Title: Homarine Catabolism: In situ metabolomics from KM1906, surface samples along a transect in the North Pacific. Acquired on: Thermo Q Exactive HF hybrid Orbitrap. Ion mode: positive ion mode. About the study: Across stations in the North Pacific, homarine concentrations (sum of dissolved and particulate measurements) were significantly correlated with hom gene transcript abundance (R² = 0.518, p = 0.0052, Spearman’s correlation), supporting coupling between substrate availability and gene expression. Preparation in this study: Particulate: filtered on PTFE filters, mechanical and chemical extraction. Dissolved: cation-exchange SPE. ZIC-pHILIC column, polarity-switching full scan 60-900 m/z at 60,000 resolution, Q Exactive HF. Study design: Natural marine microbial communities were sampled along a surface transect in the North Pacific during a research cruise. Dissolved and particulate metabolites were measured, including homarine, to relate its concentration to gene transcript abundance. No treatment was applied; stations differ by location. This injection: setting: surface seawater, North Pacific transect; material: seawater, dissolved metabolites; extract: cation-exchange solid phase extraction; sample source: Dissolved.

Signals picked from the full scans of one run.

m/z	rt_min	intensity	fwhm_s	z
214.905	19.24	1.5e4	17	-
108.045	19.26	1.7e4	36	-
300.977	19.27	1.9e4	8	-
182.165	19.27	1.7e4	133	-
124.041	19.29	2.7e4	15	-
123.081	19.29	2.1e4	50	-
322.867	19.29	1.7e4	16	-
97.051	19.29	1.7e4	54	-
477.869	19.29	1.6e4	37	-
211.062	19.30	1.7e4	59	-
170.118	19.37	1.7e4	31	-
212.212	19.37	1.5e4	40	-
340.866	19.37	1.5e4	36	-
124.041	19.38	2.0e4	22	-
358.877	19.38	1.6e4	9	-
218.895	19.40	1.6e4	26	-
198.950	19.45	1.6e4	42	-
186.149	19.49	1.8e4	68	-
522.872	19.49	1.5e4	39	-
77.039	19.51	4.8e4	12	-
233.122	19.51	1.6e4	16	-
333.056	19.52	2.0e4	46	-
318.899	19.54	1.8e4	9	-
337.899	19.55	1.6e4	5	-
340.268	19.55	1.5e4	22	-
248.185	19.55	1.5e4	15	-
552.871	19.62	2.3e4	36	-
335.978	19.63	2.2e4	129	-
184.920	19.63	1.8e4	111	-
188.948	19.63	1.8e4	34	-
383.876	19.65	1.5e4	14	-
252.928	19.65	1.5e4	18	-
129.066	19.66	1.5e4	8	-
209.154	19.68	1.7e4	32	-
301.885	19.68	1.5e4	8	-
100.025	19.71	1.5e4	53	-
101.079	19.73	1.6e4	60	-
124.042	19.74	2.0e4	24	-
144.081	19.74	2.0e4	50	-
318.900	19.74	1.8e4	13	-
337.899	19.74	1.6e4	7	-
373.946	19.74	1.5e4	14	-
215.164	19.76	2.0e4	30	-
70.041	19.76	1.7e4	10	-
149.117	19.77	1.7e4	136	-
356.279	19.77	1.5e4	5	-
182.027	19.79	1.7e4	20	-
198.001	19.79	1.6e4	75	-
316.188	19.80	1.5e4	37	-
100.040	19.82	2.0e4	74	-
105.070	19.82	1.8e4	54	-
423.869	19.82	1.5e4	20	-
340.267	19.83	1.8e4	10	-
218.984	19.83	1.8e4	76	-
227.256	19.83	1.7e4	45	-
370.982	19.83	1.6e4	31	-
178.122	19.83	1.6e4	22	-
210.930	19.85	1.8e4	23	-
137.096	19.85	1.5e4	19	-
188.948	19.90	1.5e4	9	-
111.117	19.93	1.9e4	214	-
151.097	19.93	1.5e4	8	-
126.091	19.93	1.5e4	33	-
104.107	19.93	1.5e4	24	-
261.121	19.94	1.9e4	170	-
373.947	19.94	1.6e4	14	-
234.134	19.96	2.6e4	8	-
462.146	19.96	2.2e4	20	-
274.937	19.96	1.9e4	45	-
381.880	19.96	1.9e4	93	-
229.199	19.96	1.5e4	14	-
447.347	19.96	1.5e4	10	-
150.091	19.98	1.5e4	58	-
404.859	19.99	2.1e4	144	-
227.253	19.99	1.7e4	15	-
197.017	20.01	1.8e4	22	-
130.065	20.01	1.5e4	21	-
362.928	20.02	2.1e4	88	-
183.138	20.02	1.6e4	10	-
159.149	20.04	1.8e4	14	-
212.936	20.05	2.2e4	77	-
311.945	20.07	1.6e4	64	-
164.971	20.08	1.8e4	123	-
188.948	20.08	1.7e4	18	-
380.899	20.10	2.1e4	19	-
172.097	20.10	1.5e4	13	-
207.018	20.12	2.1e4	83	-
185.154	20.12	2.0e4	174	-
165.067	20.12	1.8e4	24	-
180.940	20.12	1.7e4	33	-
130.958	20.13	1.6e4	47	-
227.256	20.15	2.1e4	18	-
230.175	20.15	2.0e4	108	-
67.042	20.15	1.7e4	27	-
123.081	20.16	2.2e4	19	-
198.944	20.16	2.0e4	112	-
172.116	20.16	1.7e4	57	-
240.142	20.16	1.6e4	19	-
380.858	20.16	1.6e4	17	-
421.873	20.16	1.5e4	66	-
412.889	20.18	2.0e4	20	-
198.950	20.18	1.5e4	48	-
197.153	20.21	1.5e4	24	-
299.943	20.22	1.5e4	8	-
309.041	20.24	6.8e4	7	-
367.094	20.24	5.8e4	5	-
102.067	20.24	4.1e4	4	-
156.991	20.24	3.6e4	8	-
117.066	20.24	2.5e4	21	-
142.086	20.24	2.1e4	10	-
141.139	20.24	1.9e4	55	-
159.149	20.24	1.5e4	9	-
150.128	20.24	1.5e4	7	-
402.884	20.26	3.7e4	17	-
200.968	20.26	2.3e4	96	-
233.122	20.26	2.0e4	21	-
265.177	20.26	1.8e4	103	-
340.267	20.26	1.6e4	32	-
317.942	20.26	1.6e4	7	-
473.897	20.26	1.6e4	63	-
119.086	20.26	1.5e4	50	-
318.939	20.27	4.7e4	90	-
469.938	20.27	3.7e4	16	-
124.041	20.27	2.4e4	28	-
392.960	20.27	2.0e4	31	-
232.114	20.27	1.8e4	88	-
153.127	20.27	1.8e4	88	-
276.921	20.27	1.8e4	81	-
210.930	20.27	1.7e4	64	-
322.867	20.27	1.6e4	124	-
77.039	20.29	5.3e4	96	-
397.915	20.29	3.8e4	19	-
275.928	20.29	3.6e4	53	-
506.852	20.29	2.1e4	76	-
212.212	20.29	1.9e4	42	-
381.880	20.29	1.8e4	24	-
212.165	20.29	1.8e4	46	-
480.859	20.29	1.6e4	21	-
251.985	20.29	1.6e4	98	-
102.055	20.30	2.0e4	7	-
86.097	20.30	1.8e4	14	-
195.138	20.32	1.7e4	19	-
157.086	20.33	1.7e4	24	-
172.097	20.35	1.6e4	12	-
113.096	20.36	1.6e4	79	-
164.107	20.36	1.5e4	9	-
149.117	20.38	1.6e4	50	-
130.065	20.38	1.6e4	29	-
97.051	20.38	1.5e4	22	-
383.876	20.38	1.5e4	4	-
106.065	20.40	1.5e4	7	-
125.060	20.43	1.5e4	8	-
318.900	20.44	2.1e4	37	-
127.087	20.44	2.0e4	105	-
227.255	20.44	1.8e4	18	-
159.149	20.44	1.7e4	18	-
93.045	20.44	1.7e4	15	-
156.077	20.44	1.7e4	29	-
304.937	20.44	1.6e4	34	-
135.067	20.46	1.7e4	40	-
173.081	20.46	1.6e4	20	-
81.070	20.46	1.6e4	31	-
323.910	20.47	1.8e4	39	-
120.072	20.49	1.5e4	26	-
188.948	20.49	1.5e4	8	-
124.041	20.50	2.5e4	22	-
91.030	20.50	1.7e4	33	-
123.081	20.50	1.6e4	24	-
300.928	20.55	2.0e4	12	-
89.060	20.55	1.8e4	95	-
333.055	20.55	1.6e4	22	-
356.279	20.58	1.7e4	6	-
334.090	20.58	1.6e4	60	-
353.905	20.60	1.5e4	11	-
420.332	20.61	1.7e4	73	-
230.140	20.63	1.7e4	49	-
136.950	20.64	5.2e4	164	-
167.154	20.66	1.7e4	47	-
76.059	20.68	1.5e4	7	-
81.070	20.69	1.5e4	27	-
138.091	20.69	1.5e4	75	-
312.040	20.71	1.6e4	6	-
358.918	20.72	1.8e4	8	-
158.118	20.72	1.6e4	21	-
141.139	20.74	1.8e4	50	-
496.872	20.74	1.5e4	5	-
178.123	20.75	1.6e4	45	-
108.045	20.80	2.1e4	25	-
107.061	20.80	1.5e4	5	-
214.905	20.82	1.9e4	79	-
97.051	20.82	1.7e4	7	-
316.188	20.83	1.8e4	110	-
100.025	20.83	1.7e4	42	-
195.122	20.85	1.9e4	27	-
234.115	20.85	1.7e4	8	-
159.149	20.85	1.6e4	10	-
340.267	20.85	1.6e4	38	-
218.895	20.86	1.7e4	64	-
125.090	20.88	1.7e4	39	-
358.918	20.89	1.8e4	6	-
453.880	20.89	1.6e4	38	-
227.258	20.91	1.8e4	23	-
105.070	20.91	1.7e4	58	-
239.932	20.91	1.5e4	14	-
172.116	20.91	1.5e4	22	-
248.185	20.93	1.7e4	28	-
144.081	20.93	1.5e4	43	-
274.936	20.93	1.5e4	23	-
202.144	20.94	1.9e4	226	-
302.881	20.94	1.6e4	11	-
86.097	20.94	1.5e4	18	-
200.128	20.94	1.5e4	11	-
380.899	20.96	1.9e4	14	-
229.199	20.97	1.8e4	35	-
128.082	20.99	1.9e4	20	-
273.960	21.00	1.5e4	12	-
100.025	21.02	1.8e4	62	-
218.984	21.05	1.7e4	14	-
398.913	21.07	1.9e4	16	-
128.093	21.07	1.6e4	13	-
173.081	21.07	1.6e4	9	-
227.256	21.08	1.9e4	15	-
198.950	21.08	1.5e4	7	-
124.042	21.08	1.5e4	7	-
60.058	21.10	1.6e4	58	-
181.939	21.13	2.9e4	18	-
170.154	21.13	1.8e4	63	-
336.859	21.13	1.6e4	29	-
124.041	21.14	2.2e4	44	-
165.068	21.14	1.8e4	12	-
156.077	21.17	1.5e4	43	-
414.836	21.19	1.7e4	17	-
209.153	21.21	1.8e4	90	-
200.968	21.22	1.6e4	10	-
164.107	21.24	1.5e4	17	-
276.921	21.25	1.9e4	29	-
456.882	21.25	1.6e4	76	-
84.045	21.27	2.0e4	16	-
227.259	21.27	1.9e4	18	-
398.913	21.27	1.8e4	21	-
258.916	21.27	1.7e4	17	-
421.873	21.27	1.6e4	57	-
159.149	21.27	1.6e4	23	-
81.070	21.27	1.6e4	23	-
266.915	21.27	1.5e4	13	-
195.088	21.27	1.5e4	34	-
77.039	21.28	5.1e4	14	-
128.071	21.28	1.5e4	70	-
143.154	21.30	1.9e4	46	-
240.142	21.30	1.6e4	45	-
111.117	21.30	1.6e4	24	-
155.070	21.30	1.5e4	14	-
440.906	21.31	1.8e4	25	-
304.937	21.31	1.5e4	28	-
72.045	21.33	1.7e4	96	-
475.893	21.34	1.7e4	16	-
273.960	21.34	1.7e4	28	-
158.118	21.34	1.5e4	16	-
97.051	21.34	1.5e4	15	-
166.064	21.36	1.6e4	51	-
462.147	21.38	2.2e4	34	-
124.041	21.38	2.1e4	11	-
362.928	21.38	2.0e4	58	-
211.169	21.38	1.6e4	43	-
124.097	21.39	2.6e4	76	-
212.212	21.39	1.8e4	35	-
180.940	21.39	1.5e4	20	-
374.856	21.39	1.5e4	19	-
259.916	21.41	1.9e4	30	-
323.910	21.41	1.6e4	37	-
230.140	21.41	1.5e4	13	-
111.044	21.42	1.8e4	119	-
105.070	21.42	1.6e4	45	-
108.045	21.42	1.5e4	11	-
73.065	21.44	1.8e4	97	-
334.089	21.44	1.7e4	27	-
89.060	21.44	1.6e4	11	-
77.039	21.45	4.7e4	8	-
302.881	21.45	1.5e4	53	-
104.107	21.47	1.9e4	48	-
179.064	21.47	1.8e4	40	-
197.153	21.47	1.6e4	33	-
412.889	21.50	1.8e4	21	-
93.022	21.55	8.4e4	392	-
294.972	21.55	1.7e4	7	-
335.978	21.56	1.7e4	9	-
117.066	21.56	1.5e4	50	-
313.996	21.56	1.5e4	26	-
299.943	21.58	1.6e4	29	-
200.968	21.58	1.5e4	12	-
266.915	21.59	1.7e4	10	-
124.040	21.61	1.9e4	16	-
156.991	21.61	1.8e4	12	-
252.144	21.62	1.7e4	12	-
195.138	21.62	1.5e4	61	-
97.051	21.64	1.5e4	14	-
129.066	21.66	1.8e4	22	-
70.041	21.66	1.7e4	7	-
440.906	21.66	1.7e4	27	-
294.972	21.66	1.5e4	14	-
63.064	21.66	1.5e4	23	-
182.027	21.66	1.5e4	13	-
99.044	21.67	1.7e4	67	-
109.076	21.69	1.9e4	113	-
75.094	21.69	1.7e4	32	-
227.257	21.70	2.2e4	14	-
170.154	21.70	1.7e4	15	-
172.133	21.70	1.6e4	21	-
149.117	21.70	1.5e4	20	-
77.039	21.72	5.4e4	21	-
233.967	21.72	1.7e4	7	-
252.928	21.72	1.7e4	17	-
81.070	21.72	1.6e4	20	-
156.077	21.72	1.5e4	21	-
144.081	21.73	1.7e4	21	-
209.153	21.73	1.6e4	14	-
304.937	21.73	1.5e4	6	-
229.199	21.73	1.5e4	6	-
274.994	21.76	1.5e4	9	-
85.077	21.78	3.8e4	24	-
496.871	21.78	1.6e4	60	-
234.115	21.78	1.5e4	6	-
338.870	21.79	1.7e4	10	-
353.906	21.79	1.6e4	10	-
197.154	21.81	1.6e4	7	-
195.138	21.83	1.5e4	10	-
170.118	21.84	1.6e4	12	-
212.212	21.84	1.5e4	28	-
211.170	21.89	1.5e4	8	-
